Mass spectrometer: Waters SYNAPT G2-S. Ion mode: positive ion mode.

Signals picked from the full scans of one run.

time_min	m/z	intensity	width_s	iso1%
4.40	422.467	3.6e2	28	-
4.40	502.491	2.8e2	19	-
4.42	488.503	4.7e2	11	-
4.44	837.217	2.3e2	7	-
4.45	231.064	4.7e2	7	-
4.45	341.014	3.4e2	50	-
4.45	637.461	2.6e2	10	-
4.47	217.102	5.7e2	18	-
4.47	253.043	3.8e2	12	-
4.49	261.127	2.8e2	8	-
4.49	408.361	2.7e2	14	-
4.49	689.187	2.5e2	31	-
4.49	150.112	2.5e2	13	-
4.52	762.213	5.9e2	15	-
4.52	385.143	2.8e2	9	-
4.54	616.398	4.6e2	17	-
4.54	128.952	2.2e2	6	-
4.54	375.089	2.2e2	10	-
4.56	423.189	5.0e2	9	-
4.56	665.575	4.4e2	14	47
4.60	837.227	4.3e2	5	-
4.60	570.585	3.3e2	10	-
4.60	408.353	2.9e2	13	-
4.60	332.938	2.4e2	8	-
4.62	363.371	3.0e2	10	-
4.62	402.091	2.9e2	16	-
4.64	366.405	4.5e2	42	-
4.64	522.596	2.8e2	9	-
4.64	158.010	2.6e2	33	-
4.64	517.342	2.4e2	18	-
4.64	547.351	2.2e2	10	-
4.65	332.184	2.5e2	39	-
4.65	531.524	2.3e2	10	-
4.67	571.591	3.3e2	19	-
4.67	708.117	3.1e2	5	-
4.67	247.163	2.9e2	17	-
4.67	429.235	2.8e2	16	-
4.67	321.127	2.7e2	10	-
4.67	277.100	2.5e2	12	-
4.69	706.121	6.0e2	6	-
4.69	294.927	5.6e2	6	-
4.69	178.872	4.9e2	4	-
4.69	284.993	4.1e2	8	-
4.69	315.080	3.3e2	12	-
4.69	401.114	2.9e2	13	-
4.69	188.173	2.8e2	12	-
4.69	489.313	2.8e2	11	-
4.69	148.996	2.7e2	22	-
4.69	407.177	2.5e2	11	-
4.69	375.209	2.5e2	16	-
4.69	271.197	2.3e2	12	-
4.69	635.406	2.2e2	7	-
4.69	218.939	2.2e2	7	-
4.71	453.203	3.0e2	8	-
4.71	164.968	2.6e2	11	-
4.71	365.152	2.4e2	16	-
4.71	392.899	2.2e2	9	-
4.72	707.120	5.9e2	8	-
4.72	516.534	5.8e2	17	-
4.72	269.018	4.9e2	14	-
4.72	112.894	3.9e2	8	-
4.72	187.124	2.2e2	22	-
4.74	542.554	2.7e2	22	-
4.76	230.135	2.9e2	22	-
4.76	329.031	2.5e2	12	-
4.77	375.092	3.9e2	11	-
4.77	150.111	3.3e2	4	-
4.79	344.978	3.9e2	15	-
4.79	324.179	3.1e2	11	-
4.79	526.428	2.8e2	10	-
4.81	420.962	3.2e2	22	-
4.81	346.305	2.9e2	11	-
4.81	234.179	2.7e2	6	-
4.81	164.090	2.4e2	20	-
4.83	346.341	2.6e2	8	-
4.84	166.105	2.6e2	6	-
4.87	802.236	3.8e2	21	-
4.87	288.083	3.0e2	9	-
4.87	707.126	2.6e2	13	-
4.87	287.088	2.4e2	12	-
4.89	365.152	2.4e2	24	-
4.89	836.239	2.4e2	7	-
4.92	460.474	3.6e2	13	-
4.92	570.596	3.2e2	11	-
4.92	430.434	2.4e2	15	-
4.92	346.127	2.4e2	11	-
4.92	231.062	2.4e2	12	-
4.94	403.406	2.8e2	13	-
4.94	591.379	2.8e2	8	-
4.94	332.948	2.7e2	11	-
4.94	312.357	2.7e2	20	-
4.94	299.103	2.6e2	10	-
4.94	783.139	2.4e2	21	-
4.96	289.067	3.0e2	5	-
4.96	368.420	2.3e2	4	-
4.98	436.937	3.1e2	29	-
4.99	247.163	2.9e2	8	-
4.99	542.559	2.6e2	9	-
4.99	148.995	2.3e2	21	-
5.01	612.177	4.6e2	16	-
5.01	346.307	3.2e2	25	-
5.01	460.467	2.7e2	12	-
5.01	240.983	2.3e2	11	-
5.03	289.069	2.7e2	5	-
5.04	570.591	4.1e2	11	-
5.04	536.152	3.1e2	9	-
5.04	329.029	2.6e2	10	-
5.04	164.993	2.5e2	5	-
5.08	762.216	5.5e2	9	-
5.08	144.925	3.9e2	14	-
5.08	268.994	3.1e2	6	-
5.08	415.028	2.3e2	11	-
5.10	420.965	5.9e2	9	-
5.10	186.993	4.4e2	8	-
5.10	443.327	2.6e2	10	-
5.10	288.085	2.5e2	20	-
5.10	502.493	2.5e2	13	-
5.10	363.306	2.3e2	18	-
5.11	299.106	6.0e2	5	-
5.11	253.044	5.6e2	15	-
5.11	217.102	4.7e2	26	-
5.11	128.952	4.5e2	6	-
5.11	389.388	2.9e2	13	-
5.11	202.967	2.6e2	22	-
5.11	332.985	2.3e2	9	-
5.11	385.141	2.2e2	12	-
5.14	294.925	4.6e2	7	-
5.14	180.976	4.3e2	11	-
5.14	386.119	3.4e2	17	-
5.14	522.593	3.3e2	4	-
5.16	278.951	5.2e2	14	-
5.16	158.994	5.2e2	7	-
5.16	265.113	3.6e2	13	-
5.16	429.082	2.5e2	27	-
5.18	159.006	4.6e2	12	-
5.18	530.518	3.3e2	22	-
5.18	281.089	3.2e2	13	-
5.18	440.168	2.8e2	11	-
5.19	102.967	3.5e2	12	-
5.19	181.168	3.3e2	39	-
5.19	432.167	2.4e2	6	-
5.21	359.118	4.6e2	15	-
5.21	402.093	4.2e2	4	-
5.23	374.372	2.7e2	5	-
5.23	446.127	2.4e2	15	-
5.24	315.081	3.5e2	13	-
5.24	429.232	2.4e2	29	-
5.24	418.232	2.4e2	11	-
5.26	169.131	5.2e2	17	-
5.26	706.124	3.3e2	37	-
5.28	194.115	5.7e2	7	-
5.28	176.873	4.6e2	12	-
5.28	612.179	3.7e2	18	-
5.28	487.153	2.2e2	11	-
5.30	341.011	3.1e2	11	-
5.35	460.471	4.8e2	12	-
5.35	133.021	4.4e2	5	-
5.35	120.965	3.8e2	6	-
5.35	156.148	3.2e2	12	-
5.36	394.435	3.1e2	23	-
5.36	707.122	3.0e2	20	-
5.36	305.152	2.3e2	28	-
5.38	424.197	2.7e2	10	-
5.38	488.506	2.7e2	15	-
5.43	209.170	2.4e2	35	-
5.43	745.257	2.3e2	14	-
5.44	516.534	5.5e2	84	-
5.44	666.576	2.9e2	29	-
5.44	810.364	2.3e2	48	-
5.46	762.220	3.1e2	9	-
5.46	346.342	2.3e2	33	-
5.48	231.063	3.6e2	17	-
5.48	306.302	2.9e2	16	-
5.48	344.977	2.8e2	14	-
5.48	408.356	2.3e2	17	-
5.50	269.019	4.0e2	18	-
5.50	528.505	3.7e2	23	-
5.50	308.212	2.3e2	40	-
5.51	401.210	4.2e2	16	-
5.51	341.013	4.0e2	16	-
5.51	547.353	2.5e2	8	-
5.53	780.148	4.2e2	7	-
5.53	258.277	4.1e2	14	-
5.53	551.627	3.6e2	8	-
5.53	346.305	2.2e2	21	-
5.55	348.318	4.0e2	5	-
5.55	446.125	2.3e2	16	-
5.56	230.136	3.9e2	12	-
5.56	837.219	3.3e2	24	-
5.56	422.466	3.1e2	39	-
5.60	374.336	3.4e2	9	-
5.60	781.146	3.2e2	19	-
5.60	295.126	2.6e2	12	-
5.60	209.151	2.5e2	13	-
5.62	261.127	4.3e2	23	-
5.62	474.460	3.3e2	15	-
5.62	312.358	2.8e2	16	-
5.62	332.349	2.4e2	8	-
5.62	165.111	2.4e2	19	-
5.63	516.528	3.1e2	11	-
5.63	401.115	2.5e2	32	-
5.65	763.213	3.8e2	14	-
5.65	502.489	2.2e2	12	-
5.68	230.139	2.7e2	11	-
5.68	621.386	2.3e2	17	-
5.70	530.516	3.5e2	10	-
5.71	613.173	2.6e2	27	-
5.73	310.165	5.0e2	26	-
5.73	187.141	3.4e2	15	-
5.73	422.461	2.5e2	8	-
5.75	389.391	4.5e2	23	-
5.75	386.120	2.3e2	6	-
5.76	402.399	2.8e2	4	-
5.78	536.155	5.5e2	12	-
5.78	195.119	2.3e2	16	-
5.78	408.355	2.3e2	6	-
5.78	707.120	2.2e2	29	-
5.80	705.113	2.8e2	8	-
5.82	299.107	6.0e2	9	-
5.82	724.325	3.9e2	24	-
5.82	615.393	3.1e2	38	-
5.82	503.100	2.5e2	16	-
5.83	341.016	3.0e2	6	-
5.85	570.593	3.6e2	6	-
5.85	638.291	2.9e2	63	-
5.87	149.023	3.7e2	31	-
5.87	391.204	3.4e2	16	-
5.88	132.100	2.9e2	9	-
5.90	363.367	3.4e2	46	-
5.92	171.147	5.0e2	11	-
5.92	253.044	3.3e2	18	-
5.92	542.557	2.6e2	14	-
5.92	528.500	2.6e2	9	-
5.95	665.575	4.9e2	8	-
5.95	522.590	3.7e2	9	-
5.95	164.090	2.5e2	32	-
5.95	360.122	2.5e2	32	-
5.96	763.212	3.4e2	23	-
5.96	446.124	2.8e2	9	-
5.96	287.087	2.8e2	6	-
5.96	414.162	2.7e2	35	-
5.98	162.110	4.8e2	12	-
6.00	332.183	2.9e2	45	-
6.00	295.125	2.6e2	23	-
6.02	305.042	2.7e2	7	-
6.02	552.626	2.6e2	45	-
6.03	182.080	3.0e2	11	-
6.03	488.503	2.3e2	22	-
6.05	401.117	2.3e2	11	-
6.07	666.575	2.9e2	10	-
6.07	180.101	2.4e2	14	-
6.08	801.224	3.2e2	11	-
6.08	139.122	2.3e2	22	-
6.10	810.357	2.5e2	21	-
6.10	360.332	2.3e2	7	-
6.12	665.568	4.2e2	11	-
6.12	226.177	3.0e2	19	-
6.12	482.398	2.5e2	31	-
6.14	530.517	4.4e2	7	37
6.14	506.268	3.0e2	14	-
6.14	413.260	2.8e2	31	-
6.14	199.178	2.5e2	65	-
6.14	165.111	2.4e2	28	-
6.15	155.068	2.9e2	33	-
6.15	363.157	2.4e2	10	-
6.15	280.092	2.3e2	5	-
6.17	402.092	5.2e2	19	34
6.17	212.234	4.0e2	46	-
6.17	247.161	4.0e2	11	-
6.17	305.152	2.2e2	26	-
6.19	689.184	2.5e2	14	-
6.19	173.078	2.5e2	11	-
6.22	516.536	3.8e2	9	-
6.22	302.099	3.5e2	15	-
6.22	118.085	2.6e2	7	-
6.23	352.210	4.6e2	34	-
6.23	424.194	4.0e2	7	-
6.23	613.169	3.1e2	19	-
6.23	327.377	2.5e2	24	-
6.23	173.126	2.5e2	12	-
6.23	224.125	2.2e2	28	-
6.25	762.217	5.6e2	4	-
6.25	341.013	4.3e2	18	-
6.25	570.448	3.8e2	20	-
6.25	502.490	3.4e2	23	-
6.25	324.179	3.1e2	10	-
6.25	408.356	2.4e2	30	-
6.25	724.319	2.3e2	10	-
6.25	460.467	2.2e2	9	-
6.27	401.113	3.5e2	20	-
6.27	194.076	2.9e2	38	-
6.27	308.183	2.4e2	15	-
6.28	345.149	2.7e2	7	-
6.28	225.142	2.5e2	11	-
6.30	171.147	5.3e2	10	-
6.30	289.067	4.4e2	27	-
6.30	393.243	2.8e2	23	-
6.32	780.138	4.4e2	14	-
6.32	180.100	2.9e2	18	-
6.35	339.223	5.9e2	11	-
6.35	665.571	5.1e2	22	-
6.35	779.150	4.1e2	6	-
6.35	149.024	4.0e2	11	-
6.35	570.593	3.8e2	19	-
6.35	162.110	3.5e2	9	-
6.35	430.155	3.1e2	22	-
6.35	331.059	2.9e2	5	-
6.35	368.420	2.6e2	12	-
6.35	815.321	2.5e2	18	-
6.35	745.256	2.3e2	43	-
6.37	365.100	4.0e2	24	-
6.37	836.236	3.6e2	11	-
6.37	472.445	3.3e2	9	-
6.37	287.088	3.1e2	28	-
6.37	224.091	3.1e2	12	-
6.37	324.177	2.9e2	6	-
6.37	573.187	2.7e2	12	-
6.37	526.423	2.5e2	20	-
6.37	681.565	2.5e2	64	-
6.37	473.127	2.3e2	17	-
6.37	286.307	2.2e2	19	-
6.39	659.229	3.6e2	7	-
6.39	209.150	2.9e2	14	-
6.39	488.505	2.9e2	11	-
6.39	346.303	2.7e2	17	-
6.39	542.557	2.6e2	19	-
6.39	394.433	2.5e2	31	-
6.39	276.104	2.5e2	43	-
6.39	614.473	2.5e2	35	-
6.39	408.175	2.4e2	9	-
6.39	470.262	2.3e2	14	-
6.40	557.210	2.8e2	13	-
6.40	429.081	2.7e2	49	-
6.40	799.249	2.5e2	7	-
6.42	488.499	2.7e2	12	-
6.42	327.376	2.5e2	6	-
6.44	415.029	3.2e2	16	-
6.44	242.280	3.0e2	11	-
6.44	729.284	2.8e2	19	-
6.44	705.129	2.7e2	6	-
6.44	346.127	2.5e2	17	-
6.46	528.505	4.2e2	48	-
6.46	156.063	2.2e2	29	-
6.48	332.182	2.7e2	37	-
6.48	282.090	2.5e2	15	-
6.50	837.234	3.9e2	7	-
6.50	409.179	2.4e2	9	-
6.52	209.171	2.3e2	23	-
6.54	312.151	2.8e2	47	-
6.54	418.236	2.4e2	75	-
6.55	688.188	5.6e2	31	-
6.55	289.066	2.8e2	7	-
6.57	258.275	5.2e2	29	-
6.57	226.102	4.7e2	7	-
6.57	171.147	4.0e2	8	-
6.57	415.032	3.5e2	11	-
6.57	386.121	2.6e2	22	-
6.59	724.328	4.0e2	15	-
6.60	162.110	2.5e2	27	-
6.60	689.189	2.2e2	23	-
6.62	800.236	4.9e2	17	-
6.67	258.272	3.3e2	12	-
6.69	126.053	2.4e2	67	-
6.72	171.145	3.6e2	10	-
6.72	665.579	3.1e2	26	-
6.72	348.316	2.8e2	9	-
6.75	402.090	5.0e2	11	-
6.75	688.180	2.9e2	12	-
6.75	199.178	2.9e2	14	-
6.77	230.136	3.0e2	7	-
6.77	166.105	2.6e2	9	-
6.77	536.158	2.6e2	9	-
6.79	401.115	4.3e2	13	-
6.79	129.100	3.0e2	20	-
6.79	391.207	2.3e2	8	-
6.80	460.476	3.0e2	6	-
6.80	186.071	2.3e2	25	-
6.82	837.223	3.5e2	42	-
6.82	666.575	2.6e2	29	-
6.82	570.446	2.3e2	10	-
6.84	762.222	3.1e2	11	-
6.84	443.327	2.6e2	6	-
6.84	338.159	2.6e2	22	-
6.84	403.406	2.5e2	6	-
6.84	287.088	2.4e2	19	-
6.84	324.179	2.3e2	30	-
6.86	613.173	3.7e2	11	56
6.86	295.124	3.4e2	7	-
6.86	460.471	3.4e2	32	-
6.86	267.129	3.1e2	10	-
6.86	209.150	2.9e2	60	-
6.86	346.342	2.3e2	58	-
6.86	295.171	2.3e2	7	-
6.87	474.459	3.3e2	10	-
6.87	815.318	3.2e2	6	-
6.87	304.056	3.0e2	15	-
6.87	345.147	2.3e2	8	-
6.89	212.234	5.9e2	6	-
6.89	530.526	3.0e2	13	-
6.89	332.302	2.8e2	27	-
